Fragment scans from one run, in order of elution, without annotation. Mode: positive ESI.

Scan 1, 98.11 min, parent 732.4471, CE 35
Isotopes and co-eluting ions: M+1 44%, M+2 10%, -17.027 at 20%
strong (>30%): 611.174 716.329 612.308 715.159
medium (5-30%): 508.075
weak (<5%): 478.334 329.119 593.319 316.017 419.219 417.177 565.253 609.231 308.883

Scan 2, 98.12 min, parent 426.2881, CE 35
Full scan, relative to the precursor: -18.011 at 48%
strong (>30%): 407.260 421.935 409.090 390.674 408.291 281.083 341.424 377.404 366.255 171.031
medium (5-30%): 398.172 319.220

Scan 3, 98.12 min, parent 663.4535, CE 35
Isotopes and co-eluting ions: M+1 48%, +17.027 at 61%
strong (>30%): 608.425 552.369 607.490
medium (5-30%): 551.389 496.424
weak (<5%): 495.333 629.292 605.693

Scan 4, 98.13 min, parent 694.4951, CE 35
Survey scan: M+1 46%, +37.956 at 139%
strong (>30%): 664.409
medium (5-30%): 663.405 608.274
weak (<5%): 379.086

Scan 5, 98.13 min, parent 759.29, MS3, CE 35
strong (>30%): 655.136
medium (5-30%): 417.141 551.228 419.426 369.615 507.289 611.484 477.282 278.132
weak (<5%): 321.341 351.380 394.546

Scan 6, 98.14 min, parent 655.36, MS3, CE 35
strong (>30%): 551.151
medium (5-30%): 383.454 611.232 251.343 567.157 373.237 463.261 249.407 359.195 253.154 255.181 223.327
weak (<5%): 444.608 224.900

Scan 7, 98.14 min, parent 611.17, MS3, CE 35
strong (>30%): 507.039 192.242
medium (5-30%): 403.257 373.120

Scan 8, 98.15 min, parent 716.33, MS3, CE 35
strong (>30%): 612.288
medium (5-30%): 610.149 508.439 507.417 478.335
weak (<5%): 513.591 329.184 657.520

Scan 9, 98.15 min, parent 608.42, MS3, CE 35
strong (>30%): 552.343
medium (5-30%): 496.353 551.440 495.288

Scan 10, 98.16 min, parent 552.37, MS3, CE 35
strong (>30%): 496.438 495.583
weak (<5%): 440.421

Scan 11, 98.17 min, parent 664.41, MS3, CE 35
strong (>30%): 608.428 552.424
medium (5-30%): 551.316 607.559
weak (<5%): 495.367

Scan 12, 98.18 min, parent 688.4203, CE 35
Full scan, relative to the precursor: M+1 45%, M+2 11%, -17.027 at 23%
strong (>30%): 671.199 567.273
medium (5-30%): 463.188 670.510
weak (<5%): 523.153 265.141 451.460 375.007 653.088 434.667 652.033 253.267 639.638 521.034

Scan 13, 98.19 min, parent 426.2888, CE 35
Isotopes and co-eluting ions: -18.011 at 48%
strong (>30%): 408.050 357.300 380.317 390.355 408.956
medium (5-30%): 241.070 378.114 281.207 280.198 158.981 265.227 297.145 221.278 279.223

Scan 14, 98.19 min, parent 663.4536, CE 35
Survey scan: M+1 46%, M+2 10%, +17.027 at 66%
strong (>30%): 608.365 552.410 607.605
medium (5-30%): 551.324
weak (<5%): 496.394 646.979 495.360

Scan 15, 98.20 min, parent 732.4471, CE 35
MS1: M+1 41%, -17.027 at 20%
strong (>30%): 716.247 715.225 611.255 612.303
medium (5-30%): 508.120 330.330 507.257
weak (<5%): 522.739 568.242 567.076 374.818 420.496 464.135 488.859

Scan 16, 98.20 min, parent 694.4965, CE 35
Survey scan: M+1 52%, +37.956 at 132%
strong (>30%): 664.545 663.882
medium (5-30%): 608.350
weak (<5%): 677.835 498.722

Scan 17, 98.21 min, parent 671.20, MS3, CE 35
strong (>30%): 567.338
medium (5-30%): 463.261 652.898 566.694 329.348
weak (<5%): 327.285 477.461

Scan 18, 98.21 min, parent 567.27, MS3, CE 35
strong (>30%): 463.230
medium (5-30%): 207.117 375.536 313.379
weak (<5%): 333.226

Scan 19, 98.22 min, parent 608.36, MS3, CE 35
strong (>30%): 552.385
medium (5-30%): 551.232 496.404 495.208

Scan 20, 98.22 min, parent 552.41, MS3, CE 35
strong (>30%): 496.366
medium (5-30%): 440.381 495.245

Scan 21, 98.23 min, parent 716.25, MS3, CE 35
strong (>30%): 611.201 612.202
medium (5-30%): 352.176 463.200 627.398 374.010 419.597 251.308
weak (<5%): 508.220

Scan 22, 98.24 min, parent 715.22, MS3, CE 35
strong (>30%): 611.148

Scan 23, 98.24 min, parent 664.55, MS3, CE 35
strong (>30%): 608.330
medium (5-30%): 552.362 551.578
weak (<5%): 496.239 495.295

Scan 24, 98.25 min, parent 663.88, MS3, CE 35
strong (>30%): 607.369 551.327 608.453
medium (5-30%): 552.445
weak (<5%): 496.493 495.282

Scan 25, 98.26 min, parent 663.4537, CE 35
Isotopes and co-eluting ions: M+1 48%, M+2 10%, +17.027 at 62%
strong (>30%): 607.328 551.346
medium (5-30%): 495.304
weak (<5%): 608.071

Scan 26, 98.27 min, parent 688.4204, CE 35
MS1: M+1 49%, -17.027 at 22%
strong (>30%): 671.246 567.193
weak (<5%): 463.237 583.345 567.869 479.165 329.218

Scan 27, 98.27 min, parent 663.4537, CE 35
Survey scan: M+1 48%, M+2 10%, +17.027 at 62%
strong (>30%): 608.546 552.395 607.918
medium (5-30%): 551.455
weak (<5%): 495.363 496.513 646.693 530.291 627.862 354.890

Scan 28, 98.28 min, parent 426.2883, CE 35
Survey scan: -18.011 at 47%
strong (>30%): 408.229
medium (5-30%): 215.014 239.127 309.206 263.200 390.345 281.168 233.740 267.145 295.869 131.112 315.375 382.208
weak (<5%): 171.180

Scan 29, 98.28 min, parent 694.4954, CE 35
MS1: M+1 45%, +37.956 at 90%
strong (>30%): 664.270
medium (5-30%): 608.557
weak (<5%): 607.910

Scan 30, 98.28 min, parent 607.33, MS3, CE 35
strong (>30%): 551.353
medium (5-30%): 495.417

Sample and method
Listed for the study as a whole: food metagenome, blank sample
Instrument: LTQ-FT (Thermo Fisher Scientific)
This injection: organism: food metagenome; food: Honey
Study: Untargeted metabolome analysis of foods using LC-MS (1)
